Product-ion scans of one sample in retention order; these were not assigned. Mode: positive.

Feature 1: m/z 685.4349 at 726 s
strong (>30%): 685.436
medium (5-30%): 615.496 616.497 617.478
weak (<5%): 383.302 618.475 682.516 683.411

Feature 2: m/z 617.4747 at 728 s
strong (>30%): 615.580 617.474
medium (5-30%): 313.236 353.951 365.107 369.294 393.976 395.322 415.971 475.993 477.989 507.444 540.006 558.017 615.353 615.495

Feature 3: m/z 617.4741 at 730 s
strong (>30%): 540.006 615.580 617.475
medium (5-30%): 393.974 455.985 475.987 507.437 558.016 615.493

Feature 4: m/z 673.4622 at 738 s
strong (>30%): 605.475 606.479
medium (5-30%): 355.286 383.315 411.346 433.333 439.378 607.480
weak (<5%): 155.143 327.257 405.303 461.357 604.502 670.506 671.503

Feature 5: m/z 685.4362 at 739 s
strong (>30%): 685.435
medium (5-30%): 411.351 605.478
weak (<5%): 381.298 383.311 577.517

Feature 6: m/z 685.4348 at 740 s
strong (>30%): 685.436
medium (5-30%): 383.315
weak (<5%): 409.331

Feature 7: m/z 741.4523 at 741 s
strong (>30%): 605.474 606.476
medium (5-30%): 467.409 607.484
weak (<5%): 327.256 433.324

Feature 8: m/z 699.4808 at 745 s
strong (>30%): 631.492 632.496
medium (5-30%): 293.213 633.496
weak (<5%): 327.250 349.231 437.359 493.434 515.414 631.375

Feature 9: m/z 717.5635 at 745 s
strong (>30%): 717.563
medium (5-30%): 132.987 293.210 321.234 601.482 631.487 632.497 715.545
weak (<5%): 397.331 447.313 476.352

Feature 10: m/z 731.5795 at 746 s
strong (>30%): 729.563 731.581
medium (5-30%): 293.205 319.223 321.239 447.310
weak (<5%): 437.366 439.382 445.293 449.323 473.326 605.471 613.483 615.494 641.517 643.528 729.471 729.664

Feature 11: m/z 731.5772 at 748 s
strong (>30%): 729.563 731.578
medium (5-30%): 319.224 321.233 411.343 445.293 447.305

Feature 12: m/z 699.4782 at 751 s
strong (>30%): 631.491 632.495
medium (5-30%): 383.315 521.454 633.503
weak (<5%): 403.279 543.437 544.451 549.505

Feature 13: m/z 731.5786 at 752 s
strong (>30%): 729.568 731.580
medium (5-30%): 321.239 411.340 475.350

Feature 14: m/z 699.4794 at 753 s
strong (>30%): 631.491 632.494
medium (5-30%): 633.495
weak (<5%): 327.245 349.233

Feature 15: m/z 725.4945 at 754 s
strong (>30%): 657.507 658.510 685.438
medium (5-30%): 355.283 407.311 547.475 591.495 659.514 686.438
weak (<5%): 211.206 353.267 377.261 447.308 548.478 569.451 592.498 687.449

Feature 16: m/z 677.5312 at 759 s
strong (>30%): 677.532
medium (5-30%): 155.069 327.252 421.289 523.474 524.475 545.456 546.458 551.502 675.519
weak (<5%): 125.020 355.281 449.322 450.330 552.510 573.483 574.488 675.456

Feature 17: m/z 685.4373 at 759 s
strong (>30%): 683.521 685.434
medium (5-30%): 405.299 573.492 595.478 617.509 619.492
weak (<5%): 383.318 428.284 618.516 620.510 682.565

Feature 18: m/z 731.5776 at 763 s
strong (>30%): 731.578
medium (5-30%): 321.241 729.564
weak (<5%): 183.174 293.206 322.246 383.316 411.340 503.376 504.370 531.398 559.430 587.471 588.473 592.505 615.492 687.439

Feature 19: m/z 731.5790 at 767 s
strong (>30%): 731.579
medium (5-30%): 293.211 321.241 475.339 615.495
weak (<5%): 294.214 322.242 411.347 412.351 433.331 439.374 453.358 476.342 503.370 587.464 593.516 616.500 729.560

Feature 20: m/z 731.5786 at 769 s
strong (>30%): 731.579
medium (5-30%): 293.209 321.241 475.339 615.497
weak (<5%): 294.215 322.243 411.349 439.376 447.311 453.358 476.339 503.373 559.442 587.463 593.519 616.499 729.566

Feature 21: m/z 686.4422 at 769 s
strong (>30%): 617.510 618.518 619.493 620.495 686.439
medium (5-30%): 621.503 683.523 684.451 684.528

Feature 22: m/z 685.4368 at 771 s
strong (>30%): 619.490 685.436
medium (5-30%): 369.297 509.456 617.512 618.514 620.497 683.522
weak (<5%): 211.204

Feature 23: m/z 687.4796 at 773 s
strong (>30%): 619.491 620.497 685.434
medium (5-30%): 355.286 509.456 617.515 621.498
weak (<5%): 109.102 225.224 510.451 531.440 618.514 684.536

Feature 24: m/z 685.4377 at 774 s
strong (>30%): 619.488 685.434
medium (5-30%): 620.491
weak (<5%): 617.520

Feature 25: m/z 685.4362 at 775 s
strong (>30%): 685.435
medium (5-30%): 619.488 620.490
weak (<5%): 617.518

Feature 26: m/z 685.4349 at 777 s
strong (>30%): 685.436
medium (5-30%): 619.500 683.528
weak (<5%): 617.508

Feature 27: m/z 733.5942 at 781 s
strong (>30%): 731.579 733.597
medium (5-30%): 321.240 411.348 475.339 615.500
weak (<5%): 322.246 323.257 383.315 433.328 449.321 476.344 479.311 505.385 616.500 643.532 730.581 731.459

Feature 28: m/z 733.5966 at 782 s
strong (>30%): 731.577 733.595
weak (<5%): 321.240 322.245 323.253 411.343 439.383 447.313 475.340 477.350 505.378 615.499 730.562

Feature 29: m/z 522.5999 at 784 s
strong (>30%): 522.599
weak (<5%): 173.988

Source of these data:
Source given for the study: food metagenome
Instrument: maXis
Extract: ethanol-water
Material: beverage
Method: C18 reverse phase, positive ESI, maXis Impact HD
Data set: GFOP - Food - Plate1-26;28
